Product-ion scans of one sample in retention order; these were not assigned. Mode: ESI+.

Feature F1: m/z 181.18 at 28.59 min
strong (>30%): 100.9355 102.9516
medium (5-30%): 68.9297 148.0296 162.1106 163.1739 164.1946
weak (<5%): 112.9936

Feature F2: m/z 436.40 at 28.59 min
strong (>30%): 294.1375 377.3161 419.2445
medium (5-30%): 294.9417 303.2899 347.2122 362.2237 363.1439 364.1862 379.2671 389.2813 391.1800 403.3229 404.9908 409.1708 410.2527 417.3502 418.4337

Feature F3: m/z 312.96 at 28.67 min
strong (>30%): 294.2603 295.3116
medium (5-30%): 222.1254 238.2708 239.1933 240.0934 241.2796 242.1516 248.1659 252.1504 259.2667 266.2216 267.0961 280.1411 281.2131 283.0117 284.2910 296.2290

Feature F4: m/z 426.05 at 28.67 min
strong (>30%): 408.0627
medium (5-30%): 334.0927 362.0472 376.0884 378.2057 380.1924 409.0728
weak (<5%): 332.1665 348.1225 363.1544 377.0946 379.3613

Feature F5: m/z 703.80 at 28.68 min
strong (>30%): 643.2675 644.3329 645.4571 684.4240
medium (5-30%): 421.2854 452.3592 453.2063 519.3182 570.6329 618.3950 656.6274 658.6723 667.1160 670.4967 671.3809 672.3524 685.3821 686.5101

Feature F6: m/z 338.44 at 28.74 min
strong (>30%): 224.2146 247.1186 279.2176 280.0955 281.1292 291.2989 293.2936 305.0851 306.1498 307.2332 309.2764 319.1879 321.2539
medium (5-30%): 165.0922 236.9181 260.2256 292.1489 311.7780

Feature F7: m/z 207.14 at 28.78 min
strong (>30%): 130.9502 179.1170 189.1576
medium (5-30%): 72.9622 117.1362 119.0033 133.0237 137.1636 140.1675 149.1172 151.0225 160.9674 180.1074 190.1037 191.1412
weak (<5%): 88.8926 147.0773 175.1772

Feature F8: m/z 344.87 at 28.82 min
strong (>30%): 327.3177
medium (5-30%): 264.2650 301.2415 303.0594 316.2501 326.3382 329.4095
weak (<5%): 162.9423

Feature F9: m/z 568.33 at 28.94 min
strong (>30%): 222.0872 250.1410 285.2389 296.2734 311.7211 333.1829 340.1901 385.3881 386.3687 393.1954 408.2572 427.8716 535.2079 537.3780 539.3655 541.0033 549.5104
medium (5-30%): 493.1593

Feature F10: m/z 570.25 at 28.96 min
strong (>30%): 203.2458 286.9449 305.2242 313.1197 332.2367 352.2896 499.2576 510.4770 525.3977 538.3333 539.3960 552.0117
medium (5-30%): 389.3497 446.3547 448.1389 526.2017 542.1841 543.9459

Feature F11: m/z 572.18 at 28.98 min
strong (>30%): 527.4595 543.3464 544.2900 553.4584
medium (5-30%): 321.2204 446.2923 499.3307 511.2483 513.1923 513.8032 525.7440 526.4277 529.3185 539.3883 541.4777 542.5961 554.4774 555.4067

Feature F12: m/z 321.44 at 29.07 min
strong (>30%): 275.0727 277.3299 293.0820 294.2993 303.0998
medium (5-30%): 197.2462 209.2490 220.0531 221.1201 230.0367 247.1557 263.2655 276.1412 289.0022 291.1128 292.1086 304.0671 305.2755

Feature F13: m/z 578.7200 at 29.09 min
strong (>30%): 547.3330 559.4913 560.5435 561.5618
medium (5-30%): 321.3625 361.4321 433.2911 489.1754 501.1467 504.3335 517.4006 519.4310 521.6274 532.4021 533.4263 535.5914 545.4742 551.4172

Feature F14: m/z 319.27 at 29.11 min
strong (>30%): 191.0532 245.0374 261.1419 276.2062 290.2854 291.2144 292.2087 301.1305
medium (5-30%): 127.0152 217.2357 258.9059 262.1260 264.2343 272.0919 273.2762 275.2500 300.2947 302.0794

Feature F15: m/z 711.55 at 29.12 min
strong (>30%): 428.2636 429.3519 430.3378 585.3300 640.8439 651.4194 653.3962 664.2367 665.2083 666.2535 683.2432 684.3011 692.1343 693.1695 694.1691
medium (5-30%): 365.2024 680.4613 682.3665

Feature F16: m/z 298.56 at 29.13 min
strong (>30%): 252.0302 267.1805 271.1265 279.3121 280.3264
medium (5-30%): 150.9880 158.1591 186.2064 195.1979 208.0759 211.1703 225.1530 230.0397 237.0956 238.1886 239.1925 281.2700 289.1816

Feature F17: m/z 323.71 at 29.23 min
strong (>30%): 251.2051 277.0229 291.3040 295.0894 305.1980
medium (5-30%): 165.9527 198.1729 210.2516 223.2030 235.1441 263.3015 278.2411 279.0854 292.8652 293.9898 296.0011 306.2925 308.8405

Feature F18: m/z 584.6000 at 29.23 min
strong (>30%): 302.2811 305.1203 306.2423 356.7864 437.4473 443.2737 459.1913 537.6405 539.5280 547.3521 548.5527 555.2710 557.3505 567.4624 572.7778 574.5531
medium (5-30%): 468.1781 485.1948

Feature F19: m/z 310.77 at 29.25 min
strong (>30%): 129.0627 203.1490 223.1394 261.3154 267.7883 278.2740 279.2296 282.0266 292.2548 293.2842
medium (5-30%): 118.0775 168.9170 205.2129 235.2903 248.1871 263.7961 265.2250 281.0599

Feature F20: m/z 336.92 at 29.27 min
strong (>30%): 247.1333 308.2274 319.3228
medium (5-30%): 148.0403 178.1080 180.1870 194.1118 204.9616 223.1637 250.2018 260.0547 261.1960 277.2634 279.3101 293.3277 304.0580 305.3162 306.2510

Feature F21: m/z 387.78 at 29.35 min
strong (>30%): 205.0127 264.2164
medium (5-30%): 206.0786 217.9951 331.2976 361.2964 370.3888
weak (<5%): 148.0317 273.2171 313.1511 315.2795 341.3518 343.3124 359.2917 360.3333 371.3822

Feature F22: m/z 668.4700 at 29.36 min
strong (>30%): 305.2549 385.3585 641.2200 661.0852
medium (5-30%): 372.1435 386.2604 389.3187 405.0000 417.8282 521.0938 544.3288 622.1761 623.1508 635.1542 637.7212 642.1159 651.6054 653.8558

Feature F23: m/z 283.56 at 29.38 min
strong (>30%): 158.0725 237.0021 253.2135 255.1145
medium (5-30%): 97.9771 126.0262 206.9925 209.1387 237.9397 251.0023
weak (<5%): 154.1711 159.1051 172.0609 210.0916 223.2417 252.0724 256.0866 265.1472

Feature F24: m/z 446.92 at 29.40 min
strong (>30%): 429.9529 430.9803
medium (5-30%): 335.2526 343.1978 359.7533 427.6872
weak (<5%): 307.3022 333.2850 342.1442 396.0688 410.9874

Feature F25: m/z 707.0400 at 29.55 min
strong (>30%): 342.1648 393.1702 451.5374 453.0778 467.1359 579.9594 589.7804 609.4014 629.8401 632.1343 635.6995 647.5458 667.3199 672.0635 679.9210 681.5005 688.3312 693.9071

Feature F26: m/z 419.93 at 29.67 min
strong (>30%): 345.0717 391.1969 392.1802
medium (5-30%): 294.2418 315.1368 347.1978 360.1417 361.1715 373.2720 374.4287 375.3447 393.2473 401.2682
weak (<5%): 256.1723 294.9732 346.0645 376.1961 387.3990

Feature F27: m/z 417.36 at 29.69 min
strong (>30%): 297.2339 389.2750 398.3950 399.2739
medium (5-30%): 135.0575 283.2607 303.9879 305.0011 327.1857 331.3488 345.3831 354.2487 357.2212 359.3783 370.3351 384.6731 385.8484 388.2079

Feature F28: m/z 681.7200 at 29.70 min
strong (>30%): 421.9779 430.3073 481.2891 482.1737 489.6823 535.3835 551.5254 656.6564 657.4326
medium (5-30%): 662.3608 664.4148

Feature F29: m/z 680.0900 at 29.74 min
strong (>30%): 652.2897 653.3022
medium (5-30%): 305.2405 336.3340 370.3082 386.1673 429.1888 451.5125 576.4003 591.6230 608.0977 611.4867 623.0226 624.3702 655.6199 662.2164 667.7349
weak (<5%): 313.3383

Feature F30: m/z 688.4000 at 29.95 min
strong (>30%): 405.2933 629.4044 669.5072
medium (5-30%): 264.1581 321.1949 389.3118 406.3951 505.4288 518.4908 532.7134 571.5111 591.3502 628.4048 631.6474 655.3807 662.3497 670.8819 678.4669

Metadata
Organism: Mus musculus
Mass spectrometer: LTQ FT
Preparation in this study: Tissue sections analysed by nanospray desorption electrospray ionization (nanoDESI) on LTQ FT with data-dependent acquisition; various spray solvents (methanol, acetonitrile, acetone, ethyl acetate) and m/z ranges.
Run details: material: motor pool tissue section
Data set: mouse embryo tissue section nanoDESI data dependent collection
